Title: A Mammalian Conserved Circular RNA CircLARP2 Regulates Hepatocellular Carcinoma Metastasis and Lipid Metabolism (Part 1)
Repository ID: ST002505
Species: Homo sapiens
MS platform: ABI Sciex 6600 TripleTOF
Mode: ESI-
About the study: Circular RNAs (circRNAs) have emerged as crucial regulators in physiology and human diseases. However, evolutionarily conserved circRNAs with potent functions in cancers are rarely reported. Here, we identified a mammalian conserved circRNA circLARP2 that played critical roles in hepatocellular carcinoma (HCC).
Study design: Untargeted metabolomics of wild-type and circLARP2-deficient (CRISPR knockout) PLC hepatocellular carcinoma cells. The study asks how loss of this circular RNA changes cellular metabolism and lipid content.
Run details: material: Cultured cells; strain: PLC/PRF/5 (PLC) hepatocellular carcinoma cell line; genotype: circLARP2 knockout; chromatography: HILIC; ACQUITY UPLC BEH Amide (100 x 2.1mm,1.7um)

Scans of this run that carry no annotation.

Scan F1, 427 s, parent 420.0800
78.960 (100), 96.011 (80), 96.971 (40), 103.057 (40), 104.035 (20), 146.048 (20), 154.063 (60), 171.029 (20), 179.043 (80), 179.054 (60), 199.103 (20), 242.115 (40), 243.023 (60), 301.122 (40)

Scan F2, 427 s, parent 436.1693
144.076 (10), 174.089 (25), 284.130 (41), 316.119 (25), 319.124 (25), 328.118 (20), 328.133 (15), 340.130 (15), 346.135 (25), 358.150 (15), 376.142 (100), 388.148 (15), 406.152 (43), 436.172 (25)

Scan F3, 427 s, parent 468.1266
174.093 (34), 193.070 (34), 225.056 (68), 243.021 (34), 316.127 (34), 328.128 (34), 339.094 (100), 358.126 (34), 376.139 (34), 406.135 (34), 406.149 (34), 438.199 (34), 450.100 (51), 468.125 (68)

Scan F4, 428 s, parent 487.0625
78.956 (12), 78.961 (6), 128.031 (6), 225.056 (12), 238.981 (6), 243.023 (100), 468.116 (6)

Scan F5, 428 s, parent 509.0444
78.959 (13), 114.055 (4), 171.003 (9), 243.026 (100), 243.096 (9), 243.876 (4), 326.953 (4), 344.967 (9), 344.991 (4), 388.140 (4), 466.118 (4), 491.123 (4)

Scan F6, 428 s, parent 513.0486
78.959 (33), 128.034 (33), 225.016 (100), 225.052 (67), 242.999 (33), 243.021 (100), 265.005 (67), 269.010 (67), 269.070 (33), 269.086 (67), 344.967 (67), 353.002 (67), 469.299 (67), 513.045 (67)

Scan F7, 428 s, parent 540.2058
78.958 (7), 96.965 (3), 142.046 (3), 157.058 (10), 158.923 (3), 199.063 (7), 225.041 (7), 272.967 (7), 408.015 (3), 420.167 (3), 426.019 (7), 513.035 (3), 540.200 (100)

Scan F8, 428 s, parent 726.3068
198.996 (8), 243.023 (8), 346.054 (8), 460.037 (8), 461.171 (8), 461.198 (16), 505.217 (32), 540.180 (8), 540.209 (16), 541.180 (8), 625.236 (8), 682.279 (56), 682.312 (16), 726.298 (100)

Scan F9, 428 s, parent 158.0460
59.015 (100)

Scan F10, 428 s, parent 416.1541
87.056 (25), 130.068 (25), 170.055 (25), 181.068 (25), 187.080 (50), 188.079 (25), 225.058 (50), 244.100 (25), 267.091 (25), 416.156 (100)

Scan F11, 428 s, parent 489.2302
104.038 (25), 128.034 (25), 131.045 (25), 142.057 (25), 179.035 (75), 179.045 (100), 200.067 (50), 202.070 (50), 225.054 (50), 300.162 (50), 300.181 (100), 347.019 (50), 445.186 (50), 445.204 (50)

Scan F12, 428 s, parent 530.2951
176.043 (25), 201.098 (25), 300.179 (25), 300.985 (25), 367.033 (50), 412.004 (25), 412.038 (25), 415.187 (25), 429.227 (25), 486.225 (25), 486.265 (100), 486.283 (75), 487.257 (25), 530.291 (75)

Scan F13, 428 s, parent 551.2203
78.958 (11), 78.963 (11), 88.040 (52), 89.022 (6), 113.031 (11), 168.025 (6), 185.056 (23), 196.065 (23), 243.026 (38), 285.121 (100), 462.155 (11), 462.173 (11), 486.290 (11), 551.212 (55)

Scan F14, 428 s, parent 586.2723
59.010 (25), 89.021 (25), 100.037 (25), 101.023 (50), 113.033 (25), 119.037 (100), 153.108 (75), 160.057 (50), 163.066 (50), 196.073 (50), 285.123 (50), 321.208 (50), 365.175 (50), 551.229 (50)

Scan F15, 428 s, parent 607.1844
61.989 (100), 607.176 (9)

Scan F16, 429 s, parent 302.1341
78.958 (100), 114.056 (5)

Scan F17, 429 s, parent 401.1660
59.011 (67), 73.041 (33), 74.024 (33), 115.001 (67), 115.007 (33), 128.034 (33), 132.032 (33), 167.080 (33), 170.084 (33), 194.937 (67), 197.003 (33), 228.098 (100), 241.128 (33), 242.102 (33)

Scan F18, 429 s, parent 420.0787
59.006 (20), 78.954 (40), 78.963 (40), 93.045 (20), 96.007 (60), 128.034 (40), 133.006 (20), 154.061 (40), 154.075 (20), 179.039 (40), 200.066 (20), 202.068 (20), 243.026 (100), 265.008 (40)

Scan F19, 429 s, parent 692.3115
328.126 (10), 341.100 (10), 383.121 (20), 448.165 (10), 468.904 (10), 488.198 (10), 595.074 (10), 632.955 (10), 632.998 (10), 650.310 (10), 662.275 (10), 664.114 (10), 682.111 (39), 692.318 (100)

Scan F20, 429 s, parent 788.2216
78.965 (6), 243.022 (100), 243.089 (6), 692.292 (6), 692.348 (11), 788.227 (16)

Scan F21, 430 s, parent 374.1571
59.008 (33), 78.959 (100), 89.019 (33), 100.037 (33), 119.034 (33), 125.033 (33), 149.052 (33), 156.929 (33), 241.117 (33)

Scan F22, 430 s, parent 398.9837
78.959 (94), 133.014 (29), 152.987 (7), 171.003 (100), 227.029 (7), 243.023 (29), 244.021 (7), 284.981 (7), 344.944 (14), 344.954 (14), 362.958 (29)

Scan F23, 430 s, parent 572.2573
78.960 (26), 114.049 (26), 114.060 (26), 128.032 (26), 201.096 (26), 243.026 (38), 346.046 (96), 346.067 (51), 351.151 (38), 429.201 (51), 429.213 (38), 558.241 (100), 558.271 (51), 572.265 (38)

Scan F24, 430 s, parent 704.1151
346.059 (20), 447.983 (20), 478.168 (20), 490.009 (20), 519.994 (20), 539.935 (20), 558.046 (20), 558.235 (40), 558.265 (20), 572.262 (20), 643.088 (20), 661.089 (20), 686.090 (20), 704.109 (100)

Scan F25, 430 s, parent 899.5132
704.120 (5), 736.010 (5), 839.042 (5), 840.056 (5), 855.430 (5), 855.467 (24), 855.504 (5), 899.501 (100)

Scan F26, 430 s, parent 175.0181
59.016 (100), 88.038 (50)

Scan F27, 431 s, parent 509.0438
78.960 (14), 96.009 (10), 153.063 (7), 167.052 (14), 179.047 (17), 184.071 (69), 242.264 (7), 243.023 (100), 267.114 (22), 285.123 (14), 299.084 (10), 326.961 (7), 344.975 (35)

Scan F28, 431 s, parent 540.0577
78.959 (25), 120.014 (50), 143.051 (25), 158.921 (25), 171.007 (25), 175.008 (50), 243.030 (100), 272.951 (50), 274.108 (50), 296.040 (50), 328.034 (50), 328.054 (50), 346.046 (50), 408.004 (75)

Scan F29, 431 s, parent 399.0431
78.958 (100), 96.965 (6), 114.998 (6), 133.007 (6), 152.994 (11), 153.001 (11), 154.061 (6), 171.011 (60), 171.024 (17), 171.072 (6), 189.089 (6), 243.024 (17), 243.039 (17), 362.961 (17)

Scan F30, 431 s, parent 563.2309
161.043 (10), 179.041 (10), 238.995 (10), 242.074 (10), 282.068 (15), 299.094 (26), 316.124 (10), 318.011 (10), 324.129 (10), 342.136 (10), 399.163 (62), 443.185 (31), 519.197 (56), 563.229 (100)

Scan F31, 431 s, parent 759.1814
272.081 (10), 304.058 (14), 306.070 (10), 306.085 (7), 338.045 (7), 376.134 (7), 399.157 (10), 410.138 (7), 443.176 (7), 454.098 (10), 563.236 (14), 681.201 (17), 715.186 (29), 759.184 (100)

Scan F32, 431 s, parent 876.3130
243.026 (20), 290.087 (100), 304.070 (40), 338.027 (20), 376.115 (20), 420.118 (20), 424.143 (20), 454.104 (20), 489.484 (20), 519.193 (20), 563.210 (20), 681.212 (40), 759.138 (40), 759.184 (80)

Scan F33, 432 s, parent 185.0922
78.961 (100)

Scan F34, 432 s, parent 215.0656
72.011 (100), 128.033 (50)

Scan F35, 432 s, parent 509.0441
78.953 (5), 78.958 (8), 175.057 (5), 243.024 (100), 293.076 (5), 311.081 (13), 311.108 (5), 326.961 (5), 344.975 (27), 352.161 (5), 396.142 (11), 440.122 (16)

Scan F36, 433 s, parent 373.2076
59.009 (25), 61.987 (25), 78.956 (25), 88.044 (25), 91.020 (50), 96.008 (25), 96.959 (25), 125.041 (25), 145.053 (25), 145.098 (100), 166.082 (50), 285.221 (25), 308.079 (25), 338.187 (50)

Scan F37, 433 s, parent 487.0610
78.959 (13), 243.022 (100), 395.178 (4)

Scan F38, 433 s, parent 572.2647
119.034 (33), 134.042 (33), 142.054 (67), 236.101 (33), 243.026 (33), 290.085 (67), 307.111 (33), 318.016 (33), 340.200 (33), 351.167 (100), 408.166 (67), 426.191 (67), 542.230 (67), 554.242 (100)

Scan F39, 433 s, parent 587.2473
78.960 (20), 243.022 (20), 302.990 (20), 343.086 (40), 383.955 (20), 412.190 (40), 423.055 (20), 444.965 (20), 543.314 (20), 557.194 (20), 569.208 (20), 569.238 (20), 572.286 (40), 587.240 (100)

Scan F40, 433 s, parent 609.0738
78.959 (15), 96.966 (8), 110.037 (23), 210.989 (8), 243.019 (15), 243.030 (8), 304.031 (15), 322.035 (8), 365.060 (23), 384.002 (8), 498.030 (23), 587.230 (15), 587.288 (8), 609.069 (100)

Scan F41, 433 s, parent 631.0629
110.034 (33), 126.903 (33), 174.975 (33), 243.017 (33), 290.082 (33), 294.934 (33), 304.026 (67), 365.076 (100), 467.023 (100), 498.017 (33), 520.001 (33), 572.182 (33), 587.278 (33), 609.079 (33)

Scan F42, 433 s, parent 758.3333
254.075 (9), 290.082 (9), 304.055 (9), 306.082 (17), 376.115 (9), 454.099 (9), 458.857 (9), 599.263 (9), 631.044 (9), 643.295 (34), 643.313 (9), 681.201 (26), 715.179 (17), 758.337 (100)

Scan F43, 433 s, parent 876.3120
290.082 (100), 338.035 (33), 466.158 (33), 599.091 (33), 675.014 (33), 758.124 (33), 758.310 (67), 759.161 (33), 817.015 (33), 817.164 (33), 858.302 (33), 873.514 (33), 873.556 (67), 873.576 (33)

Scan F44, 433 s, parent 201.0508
59.015 (100), 74.029 (33)

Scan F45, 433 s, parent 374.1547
71.013 (33), 102.055 (67), 128.033 (100), 130.094 (33), 146.046 (100), 165.104 (33), 166.086 (67), 184.066 (33), 210.062 (33), 227.091 (33), 241.109 (33), 339.118 (67), 339.136 (67), 339.183 (67)

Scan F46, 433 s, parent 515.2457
96.008 (8), 115.002 (24), 129.068 (8), 132.029 (8), 151.055 (8), 171.008 (8), 179.036 (8), 200.102 (32), 293.123 (16), 311.133 (16), 399.234 (100), 400.223 (97), 471.242 (24), 471.266 (24)

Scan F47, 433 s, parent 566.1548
61.990 (100), 161.047 (10), 197.056 (10), 225.086 (10), 227.061 (5), 243.028 (10), 244.030 (10), 261.057 (10), 304.056 (10), 306.075 (10), 399.225 (10), 400.220 (25), 515.245 (15), 566.156 (10)

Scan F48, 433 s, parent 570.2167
61.990 (29), 142.041 (15), 185.084 (15), 210.993 (15), 229.077 (44), 229.094 (15), 243.017 (15), 259.072 (15), 304.107 (15), 307.111 (15), 349.106 (29), 349.138 (29), 450.173 (100), 526.191 (29)

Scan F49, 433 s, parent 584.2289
78.962 (16), 80.916 (8), 96.966 (8), 113.067 (8), 134.043 (8), 157.056 (8), 201.085 (8), 243.026 (25), 318.007 (8), 419.963 (16), 424.980 (8), 540.195 (100), 541.194 (16), 570.326 (16)

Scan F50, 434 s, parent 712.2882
438.139 (6), 447.152 (6), 461.199 (6), 491.193 (35), 492.199 (6), 611.249 (11), 625.255 (6), 626.264 (6), 653.058 (6), 668.238 (6), 680.077 (6), 680.110 (6), 682.277 (11), 712.281 (100)

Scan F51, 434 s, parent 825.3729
302.996 (2), 320.983 (2), 321.000 (4), 321.121 (2), 461.181 (2), 581.226 (2), 712.289 (6), 713.321 (2), 763.353 (2), 781.347 (15), 781.371 (8), 782.361 (2), 825.376 (100)

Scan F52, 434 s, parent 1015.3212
321.010 (15), 673.172 (15), 713.137 (15), 781.355 (44), 825.323 (15), 825.355 (100), 826.357 (15), 826.385 (30), 896.018 (15)

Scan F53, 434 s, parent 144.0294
99.932 (100)

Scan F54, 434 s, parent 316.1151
78.960 (67), 86.024 (33), 93.043 (33), 96.959 (33), 96.968 (67), 110.068 (33), 113.033 (33), 128.031 (33), 154.061 (100), 170.094 (67), 199.961 (33), 241.004 (33), 283.264 (33)

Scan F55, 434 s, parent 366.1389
78.958 (100), 96.959 (100), 113.035 (50), 113.045 (50), 128.031 (50), 137.027 (50), 154.065 (100), 167.087 (50), 198.083 (100)

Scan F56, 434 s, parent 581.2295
74.024 (17), 96.955 (17), 118.049 (33), 171.046 (50), 176.923 (17), 215.060 (17), 272.970 (33), 323.033 (50), 384.977 (50), 402.985 (33), 462.108 (33), 563.014 (83), 563.060 (50), 581.236 (100)

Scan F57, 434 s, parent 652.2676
211.006 (11), 346.052 (11), 384.975 (11), 384.994 (11), 386.161 (11), 537.184 (11), 540.021 (11), 540.041 (11), 563.030 (22), 581.213 (11), 608.216 (22), 608.241 (22), 650.232 (11), 652.272 (100)

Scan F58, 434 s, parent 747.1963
243.026 (100), 747.196 (6)

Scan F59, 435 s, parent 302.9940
74.024 (7), 78.959 (100), 96.955 (7), 98.951 (7), 98.960 (7), 101.017 (7), 111.016 (7), 113.033 (7), 125.067 (7), 139.043 (7), 150.979 (7), 243.011 (7)

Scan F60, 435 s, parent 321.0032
78.958 (100), 284.976 (5)

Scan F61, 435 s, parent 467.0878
74.021 (10), 78.958 (60), 96.959 (30), 105.996 (61), 113.030 (10), 143.042 (10), 151.052 (10), 153.069 (40), 156.935 (20), 162.029 (20), 197.058 (100), 239.097 (10), 254.068 (10), 304.058 (20)

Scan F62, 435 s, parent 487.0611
78.960 (17), 243.026 (100)

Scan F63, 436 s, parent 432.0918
76.970 (5), 79.958 (5), 94.980 (5), 96.959 (100), 156.928 (6)

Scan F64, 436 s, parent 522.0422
78.961 (26), 134.050 (6), 158.923 (10), 174.983 (4), 192.994 (5), 254.947 (86), 272.956 (29), 328.047 (25), 408.010 (72), 426.026 (14), 522.038 (100)

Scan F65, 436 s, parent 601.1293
96.959 (100), 346.051 (25), 558.060 (10)

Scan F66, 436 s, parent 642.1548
96.958 (73), 272.954 (5), 282.038 (31), 300.038 (6), 305.021 (5), 323.025 (6), 362.001 (6), 384.980 (28), 402.996 (15), 522.044 (5), 606.080 (100), 607.076 (13), 642.162 (5)

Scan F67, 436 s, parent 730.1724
96.959 (48), 290.087 (4), 388.052 (8), 540.047 (41), 632.203 (100), 633.203 (12), 730.182 (5)

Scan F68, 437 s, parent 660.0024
96.962 (3), 312.945 (3), 346.064 (3), 408.004 (4), 447.999 (3), 540.047 (53), 558.063 (7), 580.047 (5), 606.069 (13), 659.995 (100)

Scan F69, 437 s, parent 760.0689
540.050 (23), 558.056 (100), 559.062 (6), 638.017 (7), 659.999 (4)

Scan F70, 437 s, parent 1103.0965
346.062 (6), 522.031 (9), 540.050 (71), 541.050 (6), 541.079 (6), 558.063 (100), 559.056 (6), 638.003 (6), 659.988 (9), 756.017 (6), 756.048 (9), 891.072 (20), 891.102 (12), 1085.101 (28)

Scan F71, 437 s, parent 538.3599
78.960 (52), 96.962 (74), 154.058 (13), 158.923 (26), 176.927 (13), 176.940 (26), 192.029 (13), 200.923 (39), 200.939 (100), 222.016 (13), 260.943 (13), 282.028 (39), 300.055 (26), 422.015 (26)

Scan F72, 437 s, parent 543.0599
78.954 (22), 78.961 (22), 96.961 (44), 272.965 (22), 274.951 (22), 329.068 (22), 330.058 (22), 331.054 (44), 367.114 (22), 428.021 (22), 429.030 (22), 444.082 (33), 445.083 (44), 543.052 (100)

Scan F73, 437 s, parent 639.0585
346.054 (9), 347.053 (11), 541.056 (18), 558.056 (7), 558.073 (9), 559.059 (100), 560.069 (9)

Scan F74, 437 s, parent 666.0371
96.962 (67), 272.965 (33), 328.037 (33), 331.052 (33), 341.999 (67), 348.062 (33), 384.982 (67), 402.993 (67), 544.067 (100), 559.049 (67), 559.062 (67), 630.003 (67), 630.035 (67), 648.033 (100)

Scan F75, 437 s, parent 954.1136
540.021 (50), 540.070 (50), 648.065 (50), 648.104 (50), 666.012 (50), 666.056 (100), 719.940 (50), 817.887 (50), 832.125 (50), 842.106 (50), 951.074 (50), 951.113 (50)

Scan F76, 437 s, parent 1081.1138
540.047 (80), 541.063 (4), 954.149 (4), 1063.121 (4), 1081.124 (100)

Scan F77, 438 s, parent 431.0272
78.959 (5), 96.961 (25), 111.018 (6), 152.992 (15), 158.923 (10), 241.008 (8), 333.059 (100)

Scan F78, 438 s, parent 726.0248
333.059 (9), 606.069 (100), 607.076 (5), 628.051 (6), 726.023 (11)

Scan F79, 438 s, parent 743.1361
158.925 (5), 323.022 (5), 408.010 (9), 408.027 (9), 447.999 (14), 476.036 (19), 490.007 (9), 540.034 (9), 562.034 (100), 606.069 (27), 607.069 (9), 607.101 (14), 645.286 (9), 725.997 (9)

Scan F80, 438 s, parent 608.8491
78.958 (34), 272.956 (32), 274.963 (28), 282.036 (40), 283.044 (41), 364.003 (35), 365.012 (37), 384.985 (77), 385.981 (77), 386.990 (79), 387.994 (100), 402.990 (31), 405.001 (38), 406.000 (44)

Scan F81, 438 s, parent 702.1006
78.960 (8), 158.925 (8), 282.050 (5), 283.049 (8), 284.054 (5), 323.025 (8), 384.977 (8), 385.979 (8), 386.984 (8), 403.005 (11), 588.079 (11), 606.073 (19), 609.076 (100), 702.091 (95)

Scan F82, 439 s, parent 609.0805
282.036 (2), 283.037 (4), 284.040 (2), 362.006 (2), 364.003 (3), 365.012 (2), 384.977 (5), 385.981 (5), 386.984 (8), 387.994 (9), 402.996 (2), 405.001 (4), 406.006 (3), 609.076 (100)

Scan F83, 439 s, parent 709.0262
272.952 (4), 384.980 (50), 402.999 (6), 464.945 (3), 609.079 (9), 613.070 (2), 629.048 (3), 709.018 (100)

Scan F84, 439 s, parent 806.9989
402.993 (100), 482.959 (4)

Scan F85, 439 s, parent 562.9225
78.960 (29), 96.969 (36), 158.925 (100), 176.938 (60), 238.895 (68), 282.038 (68), 300.046 (70), 323.030 (34), 341.976 (48), 362.001 (28), 384.980 (72), 402.999 (44), 464.954 (58), 482.962 (30)

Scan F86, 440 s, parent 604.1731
111.018 (15), 158.928 (19), 176.934 (7), 254.940 (7), 272.954 (11), 282.031 (11), 305.019 (15), 361.998 (11), 380.011 (47), 384.980 (58), 402.993 (100), 486.030 (11), 563.020 (11), 563.060 (15)

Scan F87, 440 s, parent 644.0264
238.891 (11), 282.038 (7), 401.992 (11), 402.012 (7), 417.967 (26), 424.977 (9), 459.984 (9), 510.998 (9), 529.005 (11), 540.063 (7), 585.053 (13), 601.012 (36), 628.051 (100), 629.048 (9)

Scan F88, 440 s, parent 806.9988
402.996 (100)

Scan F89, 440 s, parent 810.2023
402.996 (100), 403.992 (8), 405.001 (7), 482.962 (5), 606.069 (10), 607.069 (13)

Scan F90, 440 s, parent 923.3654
384.980 (3), 385.992 (5), 402.993 (30), 405.001 (3), 606.076 (5), 607.080 (5), 808.323 (4), 810.158 (62), 811.166 (4), 905.349 (8), 905.374 (5), 906.347 (5), 906.372 (4), 923.364 (100)

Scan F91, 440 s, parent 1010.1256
402.990 (4), 606.076 (100), 806.994 (5)
